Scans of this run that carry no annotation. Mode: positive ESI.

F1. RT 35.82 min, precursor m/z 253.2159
54.9940:16 56.9091:82 68.9380:31 80.9810:45 83.0931:23 95.1040:57 97.0490:35 99.0610:79 109.1200:33 119.0930:18 123.0950:50 132.9751:16 137.1210:28 140.9960:84 151.0670:41 155.0371:21 175.0861:20 179.0930:40 197.1510:100 225.1100:32 229.0311:25 235.2071:24

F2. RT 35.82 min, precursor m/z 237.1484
56.9150:37 58.9761:31 68.9170:12 81.0160:16 83.0470:21 95.0981:28 107.1160:16 109.0060:26 111.0720:13 121.0890:19 122.9181:16 135.0570:25 137.0250:15 152.8980:15 163.0901:16 177.0840:23 179.0720:17 181.0980:30 209.1961:15 219.1070:29 219.9750:39 237.1451:100

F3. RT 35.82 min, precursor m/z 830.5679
86.0171:17 146.8830:17 184.0410:100 185.1650:11 285.1111:26 287.2040:9 300.2041:13 301.1050:9 339.1260:9 550.3410:11 551.4330:15 552.6500:7 563.3110:13 564.4730:18 565.4890:13 566.4400:18 606.2050:8 606.7160:15 625.6061:10 647.5590:77 771.5050:41 802.6891:10

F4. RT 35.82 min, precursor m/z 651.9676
253.1270:6 264.2330:100 264.7830:7 265.2440:71 282.3200:14 283.2680:10 355.6980:6 369.3401:9 440.8680:11 467.9650:37 482.8780:9 509.9390:37 513.7850:6 524.7900:23 525.1641:17 552.0220:68 552.6210:8 556.8391:5 583.8940:14 615.6910:10 633.5580:8 633.9330:9

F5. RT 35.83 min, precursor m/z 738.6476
86.0981:5 88.1191:1 184.0831:100 185.0941:13 269.1011:2 394.0640:1 423.6841:1 483.5750:1 492.6750:1 507.9181:1 534.8600:5 556.5660:1 616.8550:5 627.5570:7 634.8831:1 683.5440:4 684.4321:2 721.6671:2

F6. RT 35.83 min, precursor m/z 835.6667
124.9910:3 146.8690:5 184.0300:100 184.9850:16 186.0331:1 612.4010:1 630.5721:2 652.2491:2 652.6830:52 653.2421:6 673.3980:1 676.7060:2 776.6721:30

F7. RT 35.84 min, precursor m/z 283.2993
54.9400:10 57.0190:3 68.9791:2 71.0300:1 83.0890:2 85.0620:1 88.0841:34 95.0841:1 97.1310:2 142.0930:100

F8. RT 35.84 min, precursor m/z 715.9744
357.7950:17 384.7380:31 385.7260:78 400.6890:15 426.9561:13 427.7350:58 441.6920:18 442.7490:23 468.9290:15 469.8960:58 483.6910:15 484.8560:39 510.9280:16 511.9530:100 515.8790:35 522.8431:20 543.8510:39 564.8831:12 565.8010:21 579.9520:56 592.9150:19 606.9371:43

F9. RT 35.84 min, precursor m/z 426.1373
56.9731:4 85.0451:3 100.0470:3 101.0650:15 123.0921:3 184.1950:4 202.0481:4 228.9750:59 270.9770:42 284.7341:5 292.3470:3 332.2931:4 348.9540:15 354.3970:3 355.7260:100 356.8631:3 357.8540:8 369.9661:5 383.3490:4 383.7500:19 384.0880:11 394.1820:3

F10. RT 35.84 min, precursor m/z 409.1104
57.0710:17 59.0260:11 69.0220:11 70.8860:6 81.0550:12 83.0440:10 85.0641:9 108.9690:10 120.9981:7 133.1170:7 135.0511:8 161.0861:8 229.0760:100 270.9531:55 284.7730:7 348.8081:9 349.1360:8 352.6830:10 353.0280:12 356.8371:18 382.8220:15 391.1840:8

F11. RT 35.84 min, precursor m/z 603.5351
67.0031:59 68.9780:48 71.0721:33 83.0470:51 85.0780:32 95.0271:100 97.1130:59 109.1420:63 121.0840:49 123.1360:65 135.1700:39 136.9610:26 252.2290:50 253.2791:43 265.2910:52 385.7560:22 414.0500:26 428.8280:24 455.8061:32 497.6701:21 512.8880:24 539.9760:24

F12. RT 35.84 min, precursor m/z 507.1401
85.0120:7 88.0840:10 122.9461:97 123.9980:29 131.0831:7 242.0330:7 244.8821:6 353.9701:32 381.6790:100 382.2210:13 411.2030:7 412.2100:17 423.7581:36 424.2631:6 431.4391:8 439.8300:7 449.8511:10 465.9181:16 466.3411:7 480.0950:14 481.6960:7 490.2681:13

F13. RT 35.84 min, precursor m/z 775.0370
314.3370:50 315.3890:100 355.7230:19 383.9921:18 399.7270:18 425.8621:48 440.7440:16 467.8940:51 482.8020:32 509.9420:89 513.9421:37 524.9800:11 525.8651:18 540.9890:11 541.9561:45 551.9301:12 562.8720:11 563.9120:20 578.0001:46 590.9561:19 605.0430:31 714.9790:48

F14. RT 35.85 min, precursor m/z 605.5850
67.0190:3 69.0621:7 71.0390:7 83.0031:7 85.0360:5 95.0870:12 97.1020:7 109.1320:7 111.1341:4 123.0781:7 137.0810:4 236.2320:6 237.2900:5 253.2700:5 264.2440:35 265.2210:23 272.3220:5 283.2710:5 299.3080:89 346.4001:100 570.6351:83 587.7020:6

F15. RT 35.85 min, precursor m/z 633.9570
264.2340:100 265.2680:67 282.3500:13 283.2491:13 355.8061:8 382.7540:5 383.8070:21 384.7620:6 397.7751:5 398.7921:9 399.8730:5 425.9081:25 426.8231:5 440.7120:10 441.8270:4 467.8871:18 468.9110:6 482.9041:9 510.0120:21 524.9820:10 551.9371:23 615.7040:6

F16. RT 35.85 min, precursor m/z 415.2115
56.9590:2 68.9890:2 71.0640:2 72.9830:3 84.9950:2 111.0800:3 119.0780:100 120.1130:73 123.1520:3 129.0751:4 133.1191:3 136.0211:2 147.1101:2 151.1830:4 158.9510:2 178.2250:2 202.1250:3 216.0901:4 345.1650:4 345.8951:5 346.3430:4 398.2771:2

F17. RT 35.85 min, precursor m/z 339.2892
54.9001:16 56.9621:37 66.9280:11 69.0751:51 71.0700:23 81.1060:24 83.0350:44 86.0471:10 93.0780:10 95.1040:29 96.1211:10 98.0870:12 100.1110:11 107.1030:12 109.0750:20 111.0420:21 125.0261:17 135.0230:19 149.0421:15 283.1941:27 304.3580:24 339.2920:100

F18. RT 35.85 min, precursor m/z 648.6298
122.9970:5 183.9551:5 252.2101:6 262.1750:36 264.2470:100 265.2870:10 266.2770:10 278.2240:25 279.2410:30 280.1360:24 282.2740:20 396.7791:4 399.0451:4 456.7670:5 485.1510:5 506.7581:6 521.7980:4 536.4631:8 549.0071:9 612.6410:5 630.5850:35 630.9870:4

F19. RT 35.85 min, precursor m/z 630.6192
66.9601:3 81.0001:6 95.0561:2 250.2170:4 252.1761:5 262.1951:42 264.2591:100 264.7660:3 265.2961:3 279.2121:2 280.2101:5 282.2440:19 326.2070:3 356.9500:8 380.7890:3 390.3910:3 422.9231:3 455.6551:3 506.8450:3 548.8420:3 612.6500:7 613.1080:4

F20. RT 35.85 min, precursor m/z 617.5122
80.9400:12 263.2100:16 266.2590:40 267.1271:26 356.7290:33 357.7700:36 371.4331:12 384.6690:22 385.7451:100 400.4360:15 400.8170:40 401.9400:11 427.3720:21 427.7890:43 428.0930:32 442.7721:31 469.8560:51 484.7570:17 511.8290:28 526.8630:29 554.1000:44 599.4230:12

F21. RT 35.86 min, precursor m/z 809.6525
125.0170:2 146.9671:7 184.1020:100 185.0990:13 603.5771:1 604.4910:4 625.5261:2 626.5350:21 750.6091:15

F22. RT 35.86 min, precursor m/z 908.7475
85.9790:4 94.9790:2 104.1000:6 124.9920:2 144.0520:2 184.1040:100 205.1050:1 306.0250:18 311.0230:1 479.5020:2 496.8781:1 597.4431:2 601.7600:2 620.4520:1 639.3960:1 640.4000:2 686.7021:1 703.6330:1 845.6660:2 852.7841:1 858.4301:1 872.6420:1

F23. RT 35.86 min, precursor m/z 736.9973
356.8300:33 384.7981:21 399.2060:23 426.7500:28 427.0641:49 465.3851:41 468.8151:88 493.8090:21 510.8140:39 513.7560:27 514.8500:20 525.7081:26 537.9590:37 541.5900:28 549.4620:76 553.0640:56 575.6151:18 577.4140:42 582.1000:24 616.9551:31 619.8240:46 658.9550:100

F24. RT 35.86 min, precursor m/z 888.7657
81.0810:14 83.1170:5 95.0320:21 97.1160:7 106.9610:12 121.0981:9 123.1510:6 146.9910:6 148.9620:6 151.0721:11 162.9861:7 184.1300:24 252.9081:6 284.0011:12 453.2510:9 491.4420:5 589.5350:94 591.4711:100 599.4010:6 601.5310:62 710.0441:6 852.6411:12

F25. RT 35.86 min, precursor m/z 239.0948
44.9690:23 69.0000:20 72.9540:23 74.0070:23 83.0171:14 83.9840:20 89.0640:14 91.0050:23 92.0530:21 95.1150:30 103.0560:17 106.0341:15 109.0390:14 114.0651:13 158.1150:14 167.0850:18 182.0291:15 183.0061:15 184.1041:25 195.2470:25 212.1250:38 221.9940:100

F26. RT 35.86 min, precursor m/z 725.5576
84.0430:4 85.0930:3 86.0320:10 92.9770:4 95.0870:4 102.0230:3 146.9780:9 184.0440:4 202.0170:3 347.1591:4 440.2990:5 481.4191:4 502.5090:3 508.4910:3 511.6181:3 533.8020:3 542.5151:100 601.4100:3 613.2930:3 613.6630:3 634.7770:3 666.5651:77

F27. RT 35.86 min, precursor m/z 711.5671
80.9880:5 83.0330:9 199.1270:5 225.2180:4 380.7271:6 425.3050:4 430.9700:4 437.5010:4 440.2861:6 465.1610:4 506.9110:7 528.5340:5 534.0170:4 538.9000:4 550.3630:7 564.4490:5 570.5471:100 574.8381:5 575.2590:5 634.6020:10 652.5840:7 655.7550:6

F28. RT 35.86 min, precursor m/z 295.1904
56.9531:10 68.9810:1 73.0181:20 83.0690:1 91.0711:23 95.0370:2 121.0100:1 133.0771:1 137.1301:2 149.0611:1 161.0280:1 175.1430:1 193.1841:2 211.1341:1 221.0640:4 225.0271:100 225.7420:2 227.0560:14 228.9770:2 231.0830:2 249.2041:3 277.0720:2

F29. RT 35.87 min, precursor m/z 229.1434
54.9501:10 57.0600:4 66.9100:4 69.0781:18 71.0260:5 73.0130:3 81.0830:3 82.9731:5 88.1190:7 95.1210:8 97.0231:5 100.0810:100 104.9630:7 108.0461:13 109.1490:4 111.1111:4 114.1050:9 115.0870:8 141.9851:3 145.1090:4 147.0380:3 150.9091:8

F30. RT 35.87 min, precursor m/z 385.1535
72.9510:28 81.0640:7 91.0980:30 93.1141:7 149.0291:23 150.9721:12 167.0410:25 169.0390:10 221.1340:26 223.1050:48 225.0130:72 226.0750:32 227.0621:100 229.0020:11 239.0520:29 240.1451:14 241.0991:49 297.2460:17 298.1820:11 299.0110:19 300.9680:27 358.8610:32

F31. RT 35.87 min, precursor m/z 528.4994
74.0760:14 82.9700:30 85.0940:84 86.0370:27 86.9321:38 97.0381:23 103.0271:22 104.0710:62 110.9880:29 177.0140:14 184.0170:100 283.1261:19 301.3460:19 326.0381:14 358.9810:17 374.7380:31 383.8900:17 401.8930:13 412.7080:14 472.2760:17 510.4110:16 520.3290:14

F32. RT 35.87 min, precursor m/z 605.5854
68.9710:9 71.0240:13 81.0970:9 95.1261:22 97.0460:8 109.0560:6 123.0251:9 139.0120:8 202.0970:11 265.2280:11 284.2380:6 299.2371:62 300.2940:75 345.8950:6 346.2921:48 346.6590:9 347.3480:64 382.8420:6 416.4120:7 571.5411:100 572.0230:8 588.5450:11

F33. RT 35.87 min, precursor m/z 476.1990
70.9921:27 81.0430:28 97.0880:47 142.0690:100 149.0190:67 219.2341:46 222.1390:26 223.2010:30 223.9720:34 225.0870:25 225.9690:28 226.8860:48 228.0481:30 237.1521:32 238.9501:37 239.9391:24 240.9400:51 297.0061:25 300.0230:28 301.0261:29 301.9090:27 372.0431:97

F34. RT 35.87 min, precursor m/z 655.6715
81.0500:5 203.1540:5 266.1900:7 267.2861:3 284.2730:7 285.3080:12 286.0950:6 370.3810:3 381.7190:4 471.7440:7 486.7770:4 504.8360:5 514.0620:6 528.7600:4 531.8010:6 532.2730:5 549.0981:3 556.0630:16 588.1420:3 635.5140:6 637.7350:100 638.2601:4

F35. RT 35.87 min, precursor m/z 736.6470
184.0161:100 184.9830:18 212.8870:8 228.9850:45 437.3890:17 437.7290:8 439.3630:21 449.2910:52 463.4430:18 465.2610:24 468.8651:9 491.3971:12 495.1530:31 510.8970:9 549.4440:33 551.3660:35 577.5450:25 607.4120:27 619.9210:7 659.0430:11 663.1730:13 663.5310:11

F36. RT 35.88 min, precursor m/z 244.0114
69.0240:54 71.0621:7 72.9911:6 81.0360:8 83.0690:9 94.0660:11 97.0871:13 99.1210:14 111.0341:10 115.0490:100 119.0270:7 128.9141:13 141.0770:16 147.0600:10 148.0740:6 154.9211:7 159.8980:8 160.9320:6 162.0320:24 190.0991:8 211.0600:10 217.9771:14

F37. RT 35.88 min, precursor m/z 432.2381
57.0400:40 69.0421:15 71.0210:71 85.0321:39 94.9521:8 98.9991:98 119.0510:100 120.1610:66 123.0741:10 134.9530:29 136.0671:17 139.0110:11 141.1700:19 148.8651:73 166.9831:8 177.1020:10 208.1660:8 209.0240:8 211.0291:16 223.0680:8 377.3091:20 415.2130:11

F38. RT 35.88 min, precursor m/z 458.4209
56.9790:7 71.0531:9 88.0650:18 109.0880:12 121.1291:10 127.1080:100 135.0240:8 153.0701:18 181.0840:45 185.1581:10 199.0680:18 202.0171:10 203.0540:64 308.3690:60 315.1620:9 329.0451:7 358.9640:16 368.3340:6 371.9081:7 402.1910:6 423.2180:6 440.2310:10

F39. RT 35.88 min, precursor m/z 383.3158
56.9840:25 67.0440:6 68.9960:4 71.0360:11 81.0770:11 83.0801:5 85.0240:10 91.1210:3 95.0300:15 97.1340:5 109.1040:6 111.1231:4 113.0001:6 135.0100:3 148.9191:3 197.0140:17 213.1290:17 323.3160:3 327.0800:100 355.2330:4 355.6601:16 365.1970:4

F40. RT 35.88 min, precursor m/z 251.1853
57.0290:51 58.0300:10 58.9621:73 95.0560:11 98.9870:8 101.0931:15 121.0341:12 139.9001:19 149.0310:18 150.0201:21 152.9141:9 163.1540:9 190.8970:10 192.1211:12 194.9011:9 195.8400:11 196.1990:25 209.9781:16 223.8090:12 224.1201:27 234.1890:63 235.1290:100

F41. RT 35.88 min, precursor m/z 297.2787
56.9440:30 69.0950:13 71.0260:12 72.9491:27 75.0320:8 81.0380:26 83.0100:12 85.1150:7 91.0020:28 92.9241:8 95.0320:9 97.0880:18 111.0861:7 135.1200:7 209.1740:6 225.0511:45 226.0210:16 226.9980:100 228.9620:9 279.2030:12 281.0331:12 283.1170:11

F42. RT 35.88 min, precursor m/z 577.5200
66.9690:49 69.0370:62 70.9220:34 81.0540:99 83.0100:64 85.0770:38 93.0270:17 95.0750:100 97.1020:63 109.0290:88 111.1380:15 135.0690:51 149.1871:19 239.2371:29 265.2010:70 282.2341:12 427.4500:15 447.8050:15 470.0361:16 475.4351:13 517.5520:16 559.5261:25

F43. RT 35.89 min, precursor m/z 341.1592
55.0090:19 56.9240:8 70.9501:5 73.0770:40 80.9950:2 82.9901:3 85.0881:3 91.0340:40 95.0130:4 97.1001:5 98.9871:100 109.0510:3 121.1161:2 161.1540:2 171.0740:1 269.1180:3 281.1941:1 285.3281:2 299.1200:2 322.9810:1 324.8470:7 325.1970:6

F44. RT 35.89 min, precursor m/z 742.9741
183.9771:94 355.6750:9 398.7820:18 411.6591:42 425.9730:21 426.7171:24 427.9320:10 440.7761:9 453.7520:48 468.8160:25 469.1980:16 495.8960:61 509.9360:10 510.7650:44 511.0740:22 524.8690:19 536.8611:10 537.9600:100 577.9741:26 618.7781:9 619.3430:11 619.9180:90

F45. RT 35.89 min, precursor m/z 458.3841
71.0570:16 74.0090:9 88.1251:10 97.0440:5 109.0280:16 119.0560:5 127.1531:100 133.0131:7 148.9841:9 152.9350:37 181.0870:20 185.0730:11 194.1041:7 199.1471:18 203.0690:38 308.1740:83 315.0070:11 357.2960:6 405.2281:7 440.0010:5 440.4030:7 458.3871:26

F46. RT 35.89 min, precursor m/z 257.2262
54.9771:27 56.9340:100 69.0061:44 70.9810:27 81.0180:30 83.0590:24 95.0960:57 105.0600:22 107.9871:65 109.1200:28 121.0520:38 132.8940:25 135.0230:25 135.9610:38 141.0820:22 145.0551:31 147.0310:34 173.1020:23 183.1821:39 200.9250:50 210.9930:39 239.1460:24

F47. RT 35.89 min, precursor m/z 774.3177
146.9681:29 184.0451:48 315.3000:80 316.3070:95 356.6560:24 384.7990:54 426.8061:76 468.8480:65 483.8850:34 510.9181:100 514.8101:73 526.9480:24 542.9750:56 571.6080:24 579.0391:71 591.8920:28 593.5891:48 606.0340:63 652.7120:36 715.8740:33 716.2560:37 717.5370:26

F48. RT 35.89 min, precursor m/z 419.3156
56.9340:42 71.0040:68 80.9621:18 83.0841:23 85.0950:47 86.0920:18 88.9971:16 95.0100:16 109.0151:17 123.0840:10 134.9981:10 148.9930:59 150.0150:42 150.9670:20 165.1680:13 171.1340:100 172.0620:99 211.0161:11 365.2190:16 403.0660:11 403.4280:21 404.3120:11

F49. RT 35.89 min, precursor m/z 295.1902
56.9630:7 58.9540:5 73.0250:25 73.9610:9 81.1130:2 83.0600:2 86.9250:4 91.0790:24 92.0731:12 95.0551:3 101.0361:2 161.0740:2 179.9100:2 204.2301:2 209.8420:2 221.9621:2 225.0380:42 226.1071:100 226.9740:9 227.9751:18 254.1190:2 277.9840:2

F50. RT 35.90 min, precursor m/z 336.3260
69.0150:23 71.0940:41 81.0420:57 83.0841:46 84.9900:31 89.0031:25 93.0281:21 95.0920:55 97.0871:44 100.0950:20 101.9891:33 110.9961:33 121.1151:44 123.1440:31 133.0081:26 149.0371:49 161.0850:20 208.9300:21 301.3751:37 303.3051:23 318.1711:52 319.1981:100

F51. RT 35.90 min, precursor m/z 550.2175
166.9750:4 221.0551:7 222.0920:5 223.0790:5 224.0520:4 224.9610:4 227.0171:4 239.1570:9 240.1230:8 240.9890:5 298.1561:3 300.0251:4 300.9720:4 356.7451:29 372.2070:4 383.6630:4 384.7010:100 426.8420:59 441.1340:3 468.8510:29 497.3321:3 510.8711:11

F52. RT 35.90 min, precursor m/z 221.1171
57.0251:6 73.0451:100 74.0440:46 75.0210:7 87.0140:11 88.0300:8 91.9871:60 95.0520:8 96.0220:7 110.0770:5 120.9130:4 137.1120:9 137.9701:19 143.0120:4 147.9851:4 161.0340:6 162.0161:10 165.9220:11 176.1640:4 179.0351:9 180.1400:17 204.0831:4

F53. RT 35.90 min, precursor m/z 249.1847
55.0270:15 57.0670:100 58.0321:17 58.9730:19 59.9231:19 81.0541:71 95.1071:18 100.9521:58 105.0261:28 109.0231:16 119.0571:39 122.0330:16 123.0300:23 133.0580:17 165.9761:20 190.2310:21 191.7850:16 204.0150:22 208.0461:20 222.2100:17 232.0490:64 233.0971:19

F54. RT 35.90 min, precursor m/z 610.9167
149.1681:8 166.9650:6 222.0800:10 238.9561:25 240.1111:7 285.2120:7 285.7521:10 298.9160:11 300.0040:20 355.0540:63 356.0670:100 378.7460:10 384.8210:8 400.8340:9 416.0220:7 418.9971:6 427.0661:8 468.7610:14 510.7510:13 511.0780:20 514.8251:18 542.9110:11

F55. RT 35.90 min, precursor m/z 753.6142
87.1120:1 104.1200:1 124.9580:2 184.0430:100 185.0461:31 186.0740:12 570.6410:9 572.5430:2

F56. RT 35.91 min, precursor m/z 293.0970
54.9410:5 56.9690:9 58.9370:9 70.9660:5 82.9120:5 85.0921:7 95.0020:5 100.9671:62 109.0750:6 123.0210:100 135.0391:5 145.0070:5 148.9810:17 153.0551:5 163.0430:6 173.1650:4 177.0380:7 196.8570:10 233.2361:7 237.2350:7 251.0850:5 275.0780:8

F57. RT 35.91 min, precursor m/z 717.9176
184.0960:24 358.7660:24 384.6700:19 386.8260:63 400.7870:22 401.7870:22 402.7480:16 427.8091:15 428.7661:74 443.7940:21 470.9231:70 485.8710:33 512.9120:100 516.7510:14 517.0560:14 523.8270:24 544.9470:29 566.1360:14 566.9011:21 580.8881:62 593.9180:18 608.0580:54

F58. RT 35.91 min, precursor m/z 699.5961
69.0910:20 72.9381:25 82.9670:19 85.0881:41 97.1020:28 105.0350:100 111.0160:19 148.9450:44 167.0230:21 220.9501:68 222.0650:17 225.1370:58 226.0290:28 239.0520:81 240.0921:38 295.2050:29 296.0240:31 299.1391:36 299.9460:17 369.0840:31 370.1010:27 426.2340:17

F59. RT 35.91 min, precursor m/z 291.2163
56.9340:21 58.9050:9 70.8971:11 81.0220:23 95.0840:12 105.0180:35 107.0320:10 109.1410:16 121.0280:100 123.0070:33 133.1100:10 137.0331:12 149.1300:10 151.0640:10 163.0361:12 165.1491:10 189.0691:18 197.0300:38 203.1590:15 249.0960:10 255.0550:14 273.2510:28

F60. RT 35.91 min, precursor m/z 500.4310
55.9870:3 56.9541:4 58.9520:6 73.9731:100 81.0091:2 96.0971:2 102.0751:11 117.0891:4 143.8770:3 175.0900:6 185.0760:6 199.1480:3 203.1080:17 273.0010:2 279.2630:4 306.2990:3 325.1780:2 371.2580:2 388.2591:5 389.4240:3 429.4380:5 444.5420:13

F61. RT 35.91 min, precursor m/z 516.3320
68.9701:3 74.0010:6 80.9980:3 85.0130:9 100.0170:3 102.0910:100 119.0060:22 123.9981:2 127.1080:4 135.1201:8 155.1410:3 186.8180:2 242.0790:2 262.0601:2 327.3370:12 355.3290:25 409.9300:2 414.1230:3 415.2041:4 481.2000:3 499.3550:3 516.3361:7

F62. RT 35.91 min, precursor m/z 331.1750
56.9600:19 72.9520:7 80.8941:12 85.0850:5 91.0110:19 95.0220:7 98.9951:100 108.0760:19 109.0780:8 117.0591:6 123.0600:7 149.0481:6 156.9761:5 163.1251:7 175.1431:7 176.9080:6 201.0620:5 228.8471:6 257.1760:13 270.9080:9 271.2431:8 313.0370:5

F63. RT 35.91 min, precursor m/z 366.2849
56.9600:100 58.9110:43 69.0980:44 71.0391:17 81.0970:17 82.9000:22 85.0360:15 86.1060:29 88.0880:52 95.1270:32 97.0171:28 101.0301:91 123.0290:35 135.1370:14 184.0861:15 209.2001:15 237.9760:19 254.3000:14 264.1201:21 331.3751:38 348.3790:31 349.1360:21

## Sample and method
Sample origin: Homo sapiens
MS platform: Orbitrap Eclipse
Method: MS/MS in quadrupole linear ion trap
Material: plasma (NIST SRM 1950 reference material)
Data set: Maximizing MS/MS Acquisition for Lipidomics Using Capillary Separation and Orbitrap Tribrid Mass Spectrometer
